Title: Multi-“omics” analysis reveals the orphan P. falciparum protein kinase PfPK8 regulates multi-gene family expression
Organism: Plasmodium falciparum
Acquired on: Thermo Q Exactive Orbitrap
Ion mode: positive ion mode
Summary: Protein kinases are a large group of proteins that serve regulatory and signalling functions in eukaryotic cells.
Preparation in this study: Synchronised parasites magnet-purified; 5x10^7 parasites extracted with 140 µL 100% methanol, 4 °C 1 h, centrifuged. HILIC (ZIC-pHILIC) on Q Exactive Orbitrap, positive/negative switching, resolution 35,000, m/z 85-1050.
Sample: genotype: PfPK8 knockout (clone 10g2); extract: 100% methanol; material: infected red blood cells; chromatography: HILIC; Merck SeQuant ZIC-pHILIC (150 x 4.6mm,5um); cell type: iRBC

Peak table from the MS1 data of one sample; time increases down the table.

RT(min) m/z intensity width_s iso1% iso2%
9.47 131.118 1.8e5 9 - -
9.49 340.302 3.9e5 6 - -
9.50 402.268 4.5e5 12 - -
9.50 284.164 4.0e5 6 - -
9.50 964.894 2.2e5 7 - -
9.52 239.196 1.1e6 20 - -
9.52 789.619 5.6e5 5 - -
9.52 964.390 4.2e5 9 - -
9.52 166.050 3.6e5 7 - -
9.52 845.844 1.7e5 7 - -
9.54 88.076 5.2e5 9 - -
9.54 242.115 1.8e5 6 - -
9.55 1073.951 6.3e5 15 - -
9.57 152.037 6.4e5 14 - -
9.57 1192.166 4.4e5 12 - -
9.57 582.298 3.4e5 6 - -
9.58 239.001 8.8e5 9 - -
9.58 235.689 5.6e5 6 - -
9.58 106.045 1.5e5 7 - -
9.60 451.197 4.6e5 9 - -
9.60 484.243 2.0e5 9 - -
9.62 240.130 6.7e5 9 - -
9.63 348.257 5.5e5 11 - -
9.65 136.062 5.9e5 13 - -
9.66 1033.434 3.8e5 8 - -
9.66 224.128 3.8e5 20 - -
9.66 111.044 1.6e5 19 - -
9.68 477.297 8.7e5 9 - -
9.68 1113.134 4.2e5 6 - -
9.70 374.236 7.3e5 33 - -
9.70 340.237 2.5e5 9 - -
9.71 239.206 1.2e6 9 - -
9.71 239.051 8.9e5 4 - -
9.71 1193.500 5.8e5 9 - -
9.71 221.095 4.1e5 33 - -
9.71 299.221 3.0e5 22 - -
9.73 581.296 1.0e6 20 - -
9.73 344.201 4.6e5 11 - -
9.73 964.394 4.1e5 15 - -
9.73 476.928 3.7e5 20 - -
9.73 1191.832 3.6e5 8 - -
9.73 300.203 2.4e5 7 - -
9.73 413.790 1.8e5 7 - -
9.74 478.282 4.1e5 7 - -
9.74 734.567 2.5e5 8 - -
9.74 340.304 2.1e5 7 - -
9.74 172.170 1.4e5 8 - -
9.76 425.207 2.7e5 4 - -
9.77 250.119 2.0e5 5 - -
9.79 214.090 6.0e5 7 - -
9.79 331.756 4.3e5 12 - -
9.79 744.551 2.2e5 9 - -
9.82 113.107 2.3e5 9 - -
9.82 719.541 2.3e5 7 - -
9.83 239.196 1.1e6 23 - -
9.83 1193.495 4.8e5 5 - -
9.83 245.150 2.2e5 7 - -
9.85 477.111 9.7e5 14 - -
9.85 599.402 4.2e5 7 - -
9.85 440.251 2.0e5 8 - -
9.85 413.789 1.8e5 9 - -
9.87 814.687 3.8e5 15 - -
9.88 224.128 3.2e5 19 - -
9.88 348.257 1.7e5 7 - -
9.90 1072.950 8.8e5 21 - -
9.90 804.348 8.3e5 11 - -
9.90 509.417 5.0e5 13 - -
9.90 250.188 4.0e5 8 - -
9.90 105.933 2.5e5 56 - -
9.91 1033.770 6.9e5 8 - -
9.91 964.892 4.2e5 6 - -
9.91 836.353 4.1e5 19 - -
9.91 243.105 2.3e5 14 - -
9.93 268.191 7.7e5 9 - -
9.96 271.319 7.7e5 36 - -
9.96 835.852 6.1e5 12 - -
9.96 956.404 5.9e5 13 - -
9.96 423.236 3.9e5 8 - -
9.96 242.115 2.4e5 13 - -
9.98 804.849 8.5e5 5 - -
9.98 977.382 8.1e5 10 - -
9.98 923.900 5.1e5 6 - -
9.98 179.106 4.7e5 9 - -
9.98 893.395 2.7e5 18 - -
9.98 331.756 2.2e5 5 - -
9.99 656.299 1.0e6 20 45 -
9.99 239.159 7.1e5 11 - -
9.99 753.259 5.6e5 17 - -
9.99 477.479 2.5e5 18 - -
9.99 169.086 2.3e5 17 - -
10.01 258.279 1.1e6 46 - -
10.01 239.209 8.1e5 11 - -
10.01 161.096 4.3e5 14 - -
10.01 419.203 2.5e5 16 - -
10.04 685.300 8.4e5 13 - -
10.04 413.288 8.3e5 4 - -
10.04 331.254 7.8e5 10 - -
10.04 212.122 5.6e5 4 - -
10.04 805.347 5.3e5 12 - -
10.04 599.401 4.7e5 5 - -
